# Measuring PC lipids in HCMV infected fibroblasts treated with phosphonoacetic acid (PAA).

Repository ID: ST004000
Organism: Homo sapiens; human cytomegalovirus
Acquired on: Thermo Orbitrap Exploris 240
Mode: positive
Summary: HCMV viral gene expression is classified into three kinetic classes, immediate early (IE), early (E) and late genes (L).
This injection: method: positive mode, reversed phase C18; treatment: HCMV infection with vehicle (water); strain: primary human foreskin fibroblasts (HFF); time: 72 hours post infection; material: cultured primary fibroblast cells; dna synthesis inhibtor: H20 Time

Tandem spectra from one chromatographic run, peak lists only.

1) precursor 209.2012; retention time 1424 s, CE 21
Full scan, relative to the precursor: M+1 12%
{57.911|2; 90.875|2; 94.953|2; 110.109|2; 149.023|3; 209.201|100}

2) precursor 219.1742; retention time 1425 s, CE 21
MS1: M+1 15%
{49.425|7; 52.663|6; 62.195|5; 76.474|6; 77.785|7; 84.128|7; 87.205|6; 219.174|100}

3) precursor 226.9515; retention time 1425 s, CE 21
{56.055|20; 90.977|23; 92.982|21; 97.038|24; 154.159|30; 201.966|23; 203.086|100; 209.023|22; 217.197|21}

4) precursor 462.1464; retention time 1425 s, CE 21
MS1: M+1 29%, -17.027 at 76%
{53.522|81; 57.668|80; 70.669|100; 241.235|85; 359.029|82}

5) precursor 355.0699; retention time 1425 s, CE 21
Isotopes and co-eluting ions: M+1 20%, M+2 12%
{56.023|9; 56.892|8; 65.980|10; 68.978|9; 75.012|8; 91.057|11; 142.854|9; 203.085|63; 285.010|26; 347.713|10; 355.070|100}

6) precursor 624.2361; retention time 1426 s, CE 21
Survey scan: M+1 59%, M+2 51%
{80.095|17; 203.086|100; 221.084|23; 295.103|14; 369.123|18; 624.235|42}

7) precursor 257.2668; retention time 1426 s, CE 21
{86.985|7; 88.894|7; 131.997|7; 215.195|8; 217.033|6; 221.155|8; 257.267|100}

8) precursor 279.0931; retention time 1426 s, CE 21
{70.070|11; 99.041|10; 149.023|100; 167.034|20; 279.092|78}

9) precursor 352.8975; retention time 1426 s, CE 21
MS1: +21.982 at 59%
{58.087|95; 81.090|100; 84.070|83; 125.932|89; 139.035|87; 151.821|95; 151.837|86; 158.906|87; 201.071|100; 203.071|100}

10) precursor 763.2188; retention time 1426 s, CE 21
{85.061|34; 100.863|37; 346.259|37; 657.240|39; 763.215|100}

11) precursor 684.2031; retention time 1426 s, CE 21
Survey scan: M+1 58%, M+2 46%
{73.047|7; 106.118|5; 149.045|5; 203.086|24; 221.085|7; 225.043|5; 228.848|5; 232.754|4; 239.095|8; 281.052|4; 299.062|5; 341.018|14; 355.070|36; 359.028|24; 429.090|41; 684.202|100}

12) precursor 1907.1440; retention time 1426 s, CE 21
{186.015|90; 205.434|83; 393.063|100; 436.859|82; 644.980|86; 806.603|90; 1070.260|97; 1191.876|94}

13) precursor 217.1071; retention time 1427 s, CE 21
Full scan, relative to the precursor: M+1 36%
{70.958|5; 83.924|6; 105.894|6; 130.000|6; 142.989|5; 151.170|5; 155.070|19; 173.081|17; 214.269|6; 217.106|100}

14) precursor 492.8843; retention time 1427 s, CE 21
{61.924|16; 102.128|100; 158.964|47; 220.934|23; 251.243|21; 285.021|19; 303.189|17; 361.728|16; 492.885|18}

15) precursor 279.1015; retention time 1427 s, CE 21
{60.924|13; 80.948|17; 149.023|100; 167.034|32; 224.213|11; 251.071|16}

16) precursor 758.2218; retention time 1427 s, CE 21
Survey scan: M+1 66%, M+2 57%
{124.915|3; 144.186|3; 149.045|5; 167.055|5; 221.085|4; 225.043|4; 239.095|8; 281.052|9; 299.062|31; 301.327|3; 341.018|3; 355.070|15; 359.029|14; 415.035|14; 429.088|17; 486.942|2; 503.105|12; 661.702|3; 743.440|3; 758.221|100}

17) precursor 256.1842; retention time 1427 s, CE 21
{144.857|1; 194.009|11; 256.184|100}

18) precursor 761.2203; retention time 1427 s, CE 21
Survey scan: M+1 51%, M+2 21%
{82.873|8; 126.838|7; 184.073|23; 201.762|9; 203.085|51; 235.031|10; 271.108|8; 282.054|11; 299.062|16; 300.062|10; 402.820|9; 622.129|11; 761.218|100}

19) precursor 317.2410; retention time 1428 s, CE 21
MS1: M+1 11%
{73.893|31; 102.128|100; 114.951|26; 279.772|29; 294.239|28}

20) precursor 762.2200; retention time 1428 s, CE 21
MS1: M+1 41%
{145.838|11; 154.197|12; 184.073|14; 202.078|82; 273.284|11; 604.770|15; 607.361|14; 762.219|100}

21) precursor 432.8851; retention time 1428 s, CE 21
{72.014|16; 98.984|17; 112.018|16; 193.853|14; 202.078|100; 211.098|15; 281.096|14; 302.703|15; 350.328|15}

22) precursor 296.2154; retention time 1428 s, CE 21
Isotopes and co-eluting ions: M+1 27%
{66.911|7; 90.977|13; 125.107|29; 202.078|42; 203.084|7; 207.186|57; 229.776|8; 296.216|100}

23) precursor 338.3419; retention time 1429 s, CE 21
{65.948|17; 97.859|13; 202.078|63; 233.236|13; 338.342|100}

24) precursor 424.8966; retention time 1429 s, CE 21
{59.973|19; 77.996|18; 92.977|17; 96.969|20; 158.964|83; 168.825|16; 202.078|100; 203.083|20; 280.961|17; 288.922|37; 305.942|18; 424.896|56}

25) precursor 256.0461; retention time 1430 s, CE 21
{59.082|6; 88.076|6; 104.089|7; 191.096|6; 194.009|56; 202.077|37; 203.083|12; 212.862|9; 256.046|100}

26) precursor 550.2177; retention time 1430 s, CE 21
{77.939|16; 80.948|22; 158.194|16; 202.077|100; 393.401|16}

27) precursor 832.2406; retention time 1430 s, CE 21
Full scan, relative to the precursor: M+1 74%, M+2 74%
{127.908|5; 149.044|6; 165.849|4; 221.084|9; 239.096|6; 281.052|9; 299.062|16; 334.131|5; 341.017|5; 355.070|58; 359.028|6; 359.766|5; 427.358|5; 607.418|6; 832.240|100}

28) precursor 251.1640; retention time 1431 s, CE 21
{65.963|12; 89.095|11; 203.086|100; 223.075|21; 242.291|10; 251.164|61}

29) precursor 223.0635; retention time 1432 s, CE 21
{57.061|16; 74.878|15; 94.122|17; 123.872|20; 156.030|17; 223.064|100}

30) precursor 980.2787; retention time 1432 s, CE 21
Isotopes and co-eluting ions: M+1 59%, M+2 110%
{106.147|11; 203.085|100; 235.890|14; 377.295|13; 429.091|13; 748.382|14; 751.677|11; 980.281|26}

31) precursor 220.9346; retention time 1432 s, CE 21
{49.904|24; 67.052|25; 67.054|24; 86.120|27; 90.977|100; 100.025|25; 189.040|25; 189.901|25}

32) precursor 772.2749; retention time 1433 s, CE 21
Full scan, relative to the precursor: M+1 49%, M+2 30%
{188.885|50; 221.084|57; 260.073|45; 772.276|100}

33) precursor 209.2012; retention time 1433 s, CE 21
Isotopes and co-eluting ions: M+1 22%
{78.917|2; 144.099|2; 149.023|2; 209.201|100}

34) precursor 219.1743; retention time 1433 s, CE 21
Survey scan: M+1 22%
{60.079|6; 70.892|7; 167.872|6; 202.090|11; 219.174|100}

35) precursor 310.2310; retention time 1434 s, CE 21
{53.912|15; 125.107|28; 191.867|16; 207.185|44; 275.274|14; 310.231|100}

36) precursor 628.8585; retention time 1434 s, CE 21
{72.054|82; 84.062|75; 143.051|100; 152.931|84; 249.904|99; 356.349|90}

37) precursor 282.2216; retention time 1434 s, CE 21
{81.109|17; 94.930|17; 146.097|21; 156.071|19; 203.086|100; 251.000|17; 252.298|17; 279.117|18; 282.222|70}

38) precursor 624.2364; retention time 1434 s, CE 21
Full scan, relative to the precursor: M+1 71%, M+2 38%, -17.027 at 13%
{96.048|21; 108.105|20; 146.185|23; 157.805|22; 191.823|22; 203.085|100; 221.085|32; 225.044|29; 295.104|43; 297.838|26; 544.271|21; 554.947|26; 603.428|21; 624.237|74}

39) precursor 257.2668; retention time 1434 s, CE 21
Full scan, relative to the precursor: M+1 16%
{56.043|8; 105.087|8; 154.048|9; 196.006|8; 198.101|9; 241.832|8; 257.267|100}

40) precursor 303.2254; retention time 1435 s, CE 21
{69.976|52; 75.967|54; 102.128|100; 280.873|53}

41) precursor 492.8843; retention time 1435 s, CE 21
{102.128|100; 154.144|18; 158.964|60; 317.860|17; 434.902|17; 492.884|38}

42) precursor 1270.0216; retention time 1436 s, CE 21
{176.784|95; 524.452|94; 533.523|94; 564.074|99; 693.589|98; 720.060|89; 742.492|96; 781.459|91; 865.233|100}

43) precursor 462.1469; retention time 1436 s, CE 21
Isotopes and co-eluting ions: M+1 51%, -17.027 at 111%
{55.951|84; 61.064|88; 130.907|76; 161.971|100; 257.176|71; 269.324|73; 302.022|74; 454.285|99}

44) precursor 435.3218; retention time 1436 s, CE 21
{68.980|81; 72.052|100; 103.974|95; 262.038|89; 427.055|87}

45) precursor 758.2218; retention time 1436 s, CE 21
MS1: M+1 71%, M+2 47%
{82.934|2; 82.968|2; 93.013|2; 120.084|2; 149.045|6; 167.055|4; 221.083|4; 225.043|5; 239.095|3; 281.050|12; 295.101|2; 299.062|33; 341.019|4; 355.069|13; 355.116|2; 359.028|16; 359.787|2; 415.037|11; 429.088|14; 503.106|11; 723.119|2; 758.222|100}

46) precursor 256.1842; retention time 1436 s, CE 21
{53.944|1; 56.996|1; 61.008|2; 63.953|2; 74.001|2; 125.107|2; 184.069|1; 194.009|15; 256.184|100}

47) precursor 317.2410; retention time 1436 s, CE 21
{55.019|32; 61.980|27; 82.879|26; 102.128|100; 252.223|31}

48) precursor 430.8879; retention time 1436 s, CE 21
{57.077|14; 60.000|13; 98.984|30; 158.964|36; 203.086|100; 208.953|17; 293.682|17; 351.113|16}

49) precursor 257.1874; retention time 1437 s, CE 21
{114.116|11; 179.107|9; 203.085|67; 257.188|100}

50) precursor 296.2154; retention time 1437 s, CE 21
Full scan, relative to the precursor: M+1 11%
{90.977|15; 125.107|36; 207.186|41; 257.755|6; 285.891|6; 296.216|100}

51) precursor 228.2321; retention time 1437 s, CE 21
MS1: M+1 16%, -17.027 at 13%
{51.993|6; 73.093|6; 203.086|45; 228.232|100}

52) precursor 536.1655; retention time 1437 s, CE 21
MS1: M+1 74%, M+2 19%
{57.973|47; 167.922|41; 202.090|80; 281.052|86; 299.062|100; 404.791|40; 498.282|42; 508.741|54; 533.914|44; 536.167|85}

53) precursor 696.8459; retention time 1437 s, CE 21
{91.047|14; 169.939|18; 203.085|100; 510.379|15; 587.423|15}

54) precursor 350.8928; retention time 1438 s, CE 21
{82.875|94; 84.009|92; 113.969|96; 136.119|93; 185.131|100; 203.071|83; 343.996|89}

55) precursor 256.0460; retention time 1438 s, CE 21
{54.910|7; 54.958|9; 55.937|7; 157.080|8; 183.236|8; 194.009|75; 203.085|37; 256.046|100}

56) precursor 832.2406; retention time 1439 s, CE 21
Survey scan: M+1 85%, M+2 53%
{128.920|6; 137.104|5; 149.045|9; 166.844|5; 181.234|5; 221.085|15; 281.051|9; 299.062|15; 355.070|61; 359.028|9; 415.035|8; 429.088|9; 562.300|6; 635.683|6; 832.241|100}

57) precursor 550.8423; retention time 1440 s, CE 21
{58.976|73; 130.968|76; 199.911|74; 441.065|100; 492.061|87; 544.424|81}

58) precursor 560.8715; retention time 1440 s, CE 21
{153.802|17; 158.965|20; 203.085|100; 288.921|20; 424.896|22; 484.001|13; 560.872|15}

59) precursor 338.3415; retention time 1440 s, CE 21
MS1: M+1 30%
{66.931|12; 97.130|12; 139.022|12; 202.078|69; 203.084|13; 338.342|100}

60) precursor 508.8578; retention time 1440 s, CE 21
{76.016|14; 102.130|14; 112.113|14; 143.953|15; 202.078|100; 469.833|15; 471.539|14}

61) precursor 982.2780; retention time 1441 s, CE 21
{202.078|100; 391.754|22; 397.775|19; 516.362|25; 614.618|22; 701.369|22; 760.806|22; 844.320|22; 954.927|22; 982.284|34}

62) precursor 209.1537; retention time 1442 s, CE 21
{59.887|15; 149.023|16; 167.105|14; 202.078|95; 209.154|100}

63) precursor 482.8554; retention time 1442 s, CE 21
{51.439|18; 63.839|16; 80.948|23; 88.051|16; 127.718|21; 132.564|17; 134.807|19; 171.498|18; 202.078|100; 447.573|19}
